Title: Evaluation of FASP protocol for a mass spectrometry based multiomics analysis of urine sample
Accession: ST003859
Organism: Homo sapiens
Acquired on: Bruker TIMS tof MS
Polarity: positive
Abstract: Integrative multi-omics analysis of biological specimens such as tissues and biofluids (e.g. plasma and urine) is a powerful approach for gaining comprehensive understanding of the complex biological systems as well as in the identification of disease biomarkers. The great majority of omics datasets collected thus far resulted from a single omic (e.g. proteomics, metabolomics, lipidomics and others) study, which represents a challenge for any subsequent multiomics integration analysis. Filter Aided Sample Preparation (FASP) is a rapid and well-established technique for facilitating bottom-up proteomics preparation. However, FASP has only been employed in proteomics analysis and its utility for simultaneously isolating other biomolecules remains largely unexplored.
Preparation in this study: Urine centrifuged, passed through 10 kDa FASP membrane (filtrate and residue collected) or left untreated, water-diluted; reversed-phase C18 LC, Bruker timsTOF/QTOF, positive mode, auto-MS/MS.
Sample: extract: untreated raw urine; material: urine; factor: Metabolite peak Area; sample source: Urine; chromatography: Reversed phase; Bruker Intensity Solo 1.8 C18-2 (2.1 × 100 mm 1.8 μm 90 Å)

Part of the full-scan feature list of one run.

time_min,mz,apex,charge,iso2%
8.72,295.149,6.2e3,-,-
8.72,525.262,5.8e3,1,-
8.72,292.113,5.7e3,1,-
8.72,560.298,5.0e3,1,12
8.72,471.230,4.2e3,1,-
8.72,459.230,3.0e3,1,-
8.72,263.134,2.8e3,-,-
8.72,566.257,2.4e3,-,-
8.72,537.225,2.1e3,1,-
8.73,253.150,9.5e3,-,-
8.73,349.232,7.7e3,1,-
8.73,221.125,3.6e3,-,-
8.73,176.104,2.4e3,-,-
8.73,161.057,2.0e3,-,-
8.74,267.117,3.1e3,-,-
8.74,195.062,2.0e3,-,-
8.75,529.286,8.2e3,1,9
8.75,455.216,7.3e3,1,-
8.75,511.276,5.4e3,1,-
8.75,197.125,4.7e3,1,-
8.75,221.187,4.6e3,1,-
8.75,203.176,3.6e3,-,-
8.75,429.206,3.3e3,-,-
8.75,311.159,3.1e3,-,-
8.75,379.206,2.2e3,1,-
8.75,147.114,1.8e3,-,-
8.75,81.032,1.8e3,-,-
8.75,412.199,1.8e3,-,-
8.75,265.145,1.8e3,2,-
8.75,195.633,1.7e3,-,-
8.76,276.155,8.5e3,1,-
8.76,227.124,3.4e3,1,-
8.76,415.226,3.1e3,1,-
8.76,209.114,2.4e3,-,-
8.76,305.181,2.4e3,1,-
8.76,273.155,2.0e3,-,-
8.77,355.112,7.5e3,-,-
8.77,466.200,6.6e3,-,-
8.77,305.097,2.3e3,-,-
8.77,571.133,2.1e3,1,-
8.77,373.122,1.8e3,-,-
8.78,253.118,2.6e3,-,-
8.78,337.102,1.9e3,-,-
8.78,271.186,1.8e3,-,-
8.79,477.256,2.9e3,1,-
8.79,149.057,2.3e3,-,-
8.79,217.155,2.2e3,-,-
8.79,239.197,2.0e3,-,-
8.80,133.062,8.8e3,1,-
8.80,400.263,5.5e3,1,-
8.80,107.047,3.0e3,-,-
8.81,411.195,7.0e3,-,-
8.81,305.206,6.1e3,1,-
8.81,481.235,5.9e3,1,13
8.81,253.176,5.2e3,-,-
8.81,345.200,2.7e3,-,-
8.81,447.217,2.5e3,-,-
8.82,283.161,3.8e3,-,-
8.82,476.156,3.4e3,-,-
8.82,539.240,2.3e3,-,-
8.82,356.115,2.1e3,-,-
8.83,558.265,2.5e3,-,-
8.83,412.314,1.8e3,-,-
8.84,424.193,6.8e3,1,-
8.84,363.099,5.8e3,-,-
8.84,187.072,2.1e3,-,-
8.84,302.732,2.0e3,-,-
8.85,60.080,4.6e3,-,-
8.86,85.027,3.9e3,-,-
8.86,165.088,2.9e3,-,-
8.86,722.309,3.4e3,1,16
8.86,515.215,2.2e3,-,-
8.86,287.196,2.0e3,-,-
8.87,557.262,9.4e3,-,-
8.87,523.245,8.2e3,1,-
8.87,751.402,5.2e3,1,-
8.87,499.236,2.3e3,-,-
8.87,447.228,2.1e3,1,-
8.87,373.216,2.0e3,-,-
8.87,451.258,1.8e3,-,-
8.87,269.185,1.8e3,-,-
8.88,239.176,5.5e3,1,-
8.88,520.215,4.2e3,-,-
8.88,261.120,4.2e3,1,-
8.88,514.257,4.2e3,1,-
8.88,744.388,3.4e3,1,-
8.88,413.209,2.8e3,-,-
8.88,477.255,2.8e3,-,-
8.88,61.009,2.6e3,-,-
8.89,135.114,2.8e3,-,-
8.89,350.235,2.3e3,-,-
8.89,171.135,1.9e3,-,-
8.90,153.125,6.0e3,1,-
8.90,332.225,3.6e3,-,-
8.90,790.427,1.9e3,1,-
8.90,271.150,1.7e3,-,-
8.90,434.229,1.7e3,-,-
8.91,601.287,8.2e3,1,22
8.91,239.160,4.7e3,1,-
8.91,201.161,4.2e3,-,-
